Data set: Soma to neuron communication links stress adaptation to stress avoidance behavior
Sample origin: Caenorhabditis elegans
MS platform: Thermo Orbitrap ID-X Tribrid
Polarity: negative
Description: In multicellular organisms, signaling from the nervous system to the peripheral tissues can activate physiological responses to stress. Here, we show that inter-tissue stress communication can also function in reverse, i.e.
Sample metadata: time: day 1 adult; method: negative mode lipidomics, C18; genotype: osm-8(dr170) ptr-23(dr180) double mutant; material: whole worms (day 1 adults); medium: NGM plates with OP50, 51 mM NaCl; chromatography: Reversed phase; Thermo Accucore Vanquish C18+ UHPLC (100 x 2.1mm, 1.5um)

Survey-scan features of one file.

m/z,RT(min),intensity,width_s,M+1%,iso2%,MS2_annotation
314.0800,0.67,2.0e6,7,15,33,
433.1169,0.67,9.3e5,7,24,28,
274.0390,0.67,4.8e5,7,9,-,
355.1097,0.69,4.2e5,9,-,-,C13H24ClN2O5S-
449.1734,0.72,4.4e5,6,-,-,
305.0230,0.74,1.2e6,6,-,-,
319.1332,0.74,1.1e6,6,-,-,C13H23N2O5S-
277.1227,0.74,1.1e6,6,11,-,
285.1819,0.74,7.6e5,6,-,-,
338.1245,0.77,3.6e6,6,17,-,C16H20NO7-
278.1033,0.77,2.3e6,8,14,-,C14H16NO5-
457.1613,0.84,3.4e6,8,25,3,C23H25N2O8-
279.1237,0.84,5.4e5,9,22,-,C15H19O5-
274.1811,0.84,4.6e5,8,-,-,
361.1799,0.84,4.6e5,8,16,-,
299.0263,0.87,3.8e6,9,4,14,
300.0256,0.87,6.9e5,9,14,10,
373.0449,0.99,1.2e6,15,23,19,
277.1444,1.02,6.6e5,8,15,-,C16H21O4-
293.0702,1.10,3.3e6,9,9,-,
374.2446,1.10,2.2e6,11,23,-,
434.2657,1.10,1.5e6,11,26,-,
265.1479,1.10,1.0e6,14,15,-,
294.0694,1.10,4.1e5,18,-,-,
293.1757,1.12,1.7e6,12,-,-,C17H25O4-
261.1495,1.15,9.1e5,12,12,-,C16H21O3-
328.1666,1.15,4.4e5,8,-,-,
473.2353,1.17,5.9e5,12,21,-,
473.1953,1.17,5.6e5,12,27,-,
887.4208,1.17,4.8e5,9,50,24,
287.1863,1.17,4.8e5,14,19,17,
333.1554,1.17,4.4e5,26,18,-,C15H25O8-
473.2179,1.20,8.4e7,12,28,5,
367.0887,1.20,2.4e6,26,15,14,
459.2021,1.20,1.2e6,14,33,-,
449.1733,1.20,8.8e5,14,26,44,
433.0117,1.20,5.6e5,14,26,18,
489.2129,1.20,4.9e5,14,23,-,
445.1993,1.22,4.3e6,14,22,5,
309.1194,1.22,1.1e6,9,10,-,
421.1550,1.22,5.1e5,14,-,-,
371.0472,1.22,4.3e5,11,24,-,
448.1740,1.25,9.5e5,9,-,-,
436.2466,1.30,6.5e5,9,22,-,C20H39NO7P-
293.1245,1.35,2.8e6,11,9,7,
265.1478,1.38,1.5e6,8,12,-,
293.1393,1.53,4.5e5,12,17,-,
361.1325,1.61,1.2e6,14,9,11,
315.1964,1.61,4.2e5,17,19,-,
353.0910,1.68,5.3e5,11,13,-,
441.1074,1.78,4.3e5,20,24,19,
600.3304,1.81,2.3e6,14,33,7,C30H51NO9P-
271.2277,1.81,4.4e5,24,18,-,
498.2623,1.83,1.8e6,9,28,6,LPE 20:5; C25H42NO7P [M-H]-
323.1171,1.88,1.0e6,12,8,12,
269.2121,1.88,6.4e5,46,20,-,C16H29O3-
383.1381,1.91,4.7e5,12,12,12,
349.0261,1.99,5.4e5,12,16,60,
576.3305,1.99,5.1e5,14,34,-,
328.2492,2.16,1.5e6,11,18,-,C18H34NO4-
316.2492,2.21,5.0e5,11,21,-,
602.3461,2.24,6.6e5,23,33,8,
435.1513,2.27,5.8e5,15,20,12,
307.1222,2.32,2.9e6,14,8,10,
291.0908,2.32,4.8e5,12,-,-,
361.1325,2.37,5.7e5,14,13,11,
500.2779,2.39,8.1e5,8,28,-,
540.3304,2.39,8.0e5,11,27,-,
476.2780,2.47,3.1e6,8,26,4,LPE 18:2; C23H44NO7P [M-H]-
578.3462,2.49,1.7e6,11,33,6,
354.2647,2.49,6.7e5,12,20,-,C20H36NO4-
271.2278,2.67,4.5e5,15,15,-,C16H31O3-
342.2648,2.75,7.2e6,11,21,2,C19H36NO4-
404.2804,2.77,8.2e5,12,35,-,C24H38NO4-
464.2781,2.80,3.4e6,6,24,4,
299.2591,2.80,7.9e5,21,-,-,
502.2937,2.82,9.9e5,8,28,-,LPE 20:3; C25H46NO7P [M-H]-
566.3462,2.85,3.4e6,9,29,7,C27H53NO9P-
604.3619,2.85,6.6e5,12,29,10,
536.2993,2.85,4.4e5,8,33,-,
439.2851,2.87,1.6e6,33,32,6,C28H39O4-
435.1514,2.90,1.9e6,11,18,13,
330.2649,2.92,4.7e5,12,25,-,
362.1860,2.92,4.3e5,12,-,-,
301.1661,2.95,2.2e7,11,13,6,
361.1870,2.95,1.1e7,11,14,6,C17H29O8-
302.1654,2.95,1.5e6,11,20,10,
347.1712,2.95,7.1e5,14,16,-,C16H27O8-
380.2804,2.98,1.1e6,12,24,-,C22H38NO4-
473.2824,3.03,2.4e6,8,30,6,
464.2780,3.03,2.2e6,8,24,-,
435.2750,3.05,9.5e5,15,26,-,
554.3462,3.13,5.0e5,9,30,-,
287.2016,3.18,4.9e5,12,15,-,
427.1099,3.18,4.5e5,12,23,15,
356.2804,3.20,2.3e6,9,21,-,
478.2937,3.23,1.7e7,6,24,4,C23H46NO7P [M-H]-
314.2700,3.23,1.4e6,11,20,-,C18H36NO3-
374.2910,3.23,1.4e6,11,24,-,C20H40NO5-
275.2016,3.25,2.7e6,12,18,-,
580.3619,3.28,4.4e6,9,31,7,
441.2029,3.28,2.2e6,6,22,-,
587.4059,3.30,1.1e7,9,29,5,
452.2781,3.30,1.6e6,8,22,-,LPE 16:0; C21H44NO7P [M-H]-
586.3995,3.30,7.8e5,9,-,-,
299.2016,3.36,3.5e6,11,21,2,
478.2937,3.43,5.7e6,6,24,4,
485.3376,3.43,2.3e6,8,25,-,
678.3983,3.43,5.3e5,12,34,-,
475.3274,3.48,3.8e6,9,29,4,
506.2886,3.48,2.0e6,8,25,-,C24H45NO8P-
251.2015,3.51,1.2e6,9,17,-,
421.1537,3.51,7.5e5,12,14,-,
382.2961,3.51,6.8e5,8,24,-,C22H40NO4-
504.3093,3.51,5.8e5,8,-,-,LPE 20:2; C25H48NO7P [M-H]-
568.3619,3.53,9.4e5,8,30,-,
509.1702,3.53,5.3e5,9,34,17,
339.2902,3.58,7.6e5,46,-,-,C21H39O3-
451.2007,3.58,5.8e5,8,-,-,
473.2830,3.58,4.2e5,30,-,-,
391.1795,3.58,4.1e5,9,-,-,
301.2173,3.61,1.2e8,9,21,2,C20H29O2-
257.2274,3.61,3.0e6,9,20,-,
383.2201,3.61,2.5e6,9,25,-,
603.4418,3.61,1.4e6,6,41,-,C40H59O4-
466.2937,3.63,3.1e6,6,28,-,LPE 17:0; C22H46NO7P [M-H]-
646.5049,3.63,6.6e5,6,-,-,C39H68NO6-
937.5145,3.63,5.8e5,6,52,-,
301.2264,3.63,4.4e5,9,-,-,
404.3015,3.66,2.3e6,8,25,-,C21H42NO6-
312.2543,3.66,1.4e6,8,17,-,C18H34NO3-
344.2803,3.66,5.7e5,8,-,-,
297.2434,3.69,1.1e6,111,23,-,C18H33O3-
289.2173,3.71,8.3e5,9,21,-,
299.2591,3.71,6.1e5,17,24,-,
413.2905,3.71,4.2e5,12,29,-,
695.3114,3.74,1.8e7,8,36,9,
370.2960,3.74,1.0e6,6,-,-,
698.2860,3.74,6.3e5,8,41,-,
388.3064,3.74,4.1e5,6,-,-,
492.3092,3.76,3.0e6,8,27,-,
277.2173,3.79,1.7e7,8,20,1,
341.2694,3.79,5.8e6,8,19,-,C20H37O4-
594.3775,3.79,2.9e6,8,32,-,
503.2138,3.79,9.1e5,8,26,-,
265.2172,3.84,1.3e6,8,19,-,
381.3371,3.89,7.5e5,55,-,-,
492.3093,3.91,2.6e6,6,29,5,
509.1702,3.96,6.2e5,9,29,12,
582.3776,3.99,5.4e5,8,-,-,LPC 18:0; C26H54NO7P [M+CH3COO]-
253.2172,4.01,6.0e6,8,18,2,
461.3118,4.01,4.4e5,9,30,-,
303.2330,4.09,2.5e7,8,21,2,
375.1846,4.09,7.0e6,11,11,11,
385.2357,4.09,8.0e5,8,-,-,
291.2329,4.09,7.5e5,8,-,-,
401.2906,4.09,7.4e5,14,23,-,C22H41O6-
376.1840,4.09,6.4e5,12,25,15,
480.3093,4.12,4.1e6,6,24,-,
489.3430,4.12,2.4e6,8,27,5,
916.5322,4.19,4.3e5,11,48,-,
279.2329,4.24,4.1e7,8,19,2,
361.2357,4.24,9.9e5,8,19,-,
389.2906,4.29,1.3e6,8,22,-,C21H41O6-
478.3300,4.29,5.1e5,8,-,-,
422.3503,4.37,3.8e6,6,23,-,
415.3063,4.37,9.9e5,15,25,-,C23H43O6-
503.2140,4.42,2.8e6,9,31,11,
359.1533,4.42,4.1e5,6,-,-,
305.2486,4.50,2.3e7,8,21,2,C20H34O2 [M-H]-
464.3144,4.50,3.8e6,6,23,4,C23H47NO6P-
396.2177,4.50,2.5e6,6,28,-,
387.2513,4.50,6.5e5,8,24,-,
466.3300,4.57,2.8e6,6,24,-,
267.2329,4.60,3.8e7,8,18,1,
349.2357,4.60,1.0e6,8,18,-,C19H34NaO4-
351.2326,4.62,1.3e6,8,27,-,
423.3840,4.67,4.8e5,49,28,-,
313.0784,4.67,4.2e5,9,-,-,
293.2485,4.70,7.7e5,8,24,-,
303.2328,4.75,1.1e6,14,21,-,
495.1725,4.77,8.4e5,17,25,16,
255.2329,4.88,2.2e8,8,17,1,
337.2359,4.88,3.5e6,9,20,-,
511.4729,4.88,1.5e6,6,41,-,C32H63O4-
273.1343,4.88,5.2e5,982,27,-,C13H21O6-
373.1865,4.88,4.3e5,944,-,-,C18H29O8-
255.2425,4.90,6.4e5,12,-,-,
273.0979,4.90,5.4e5,133,27,-,C12H17O7-
577.2329,4.93,4.2e5,11,-,-,
489.3430,4.95,4.3e5,11,-,-,
778.5282,4.95,4.1e5,5,-,-,
281.2486,4.98,9.5e7,8,19,1,
363.2513,4.98,2.5e6,8,17,-,C20H36NaO4-
563.5042,4.98,6.0e5,6,50,-,C36H67O4-
295.2642,4.98,4.3e5,9,-,-,
429.3219,5.03,4.8e5,8,28,-,
508.3406,5.11,5.1e5,8,26,-,LPE 20:0; C25H52NO7P [M-H]-
307.2642,5.23,4.7e6,8,22,2,
383.3528,5.23,5.7e5,8,29,-,
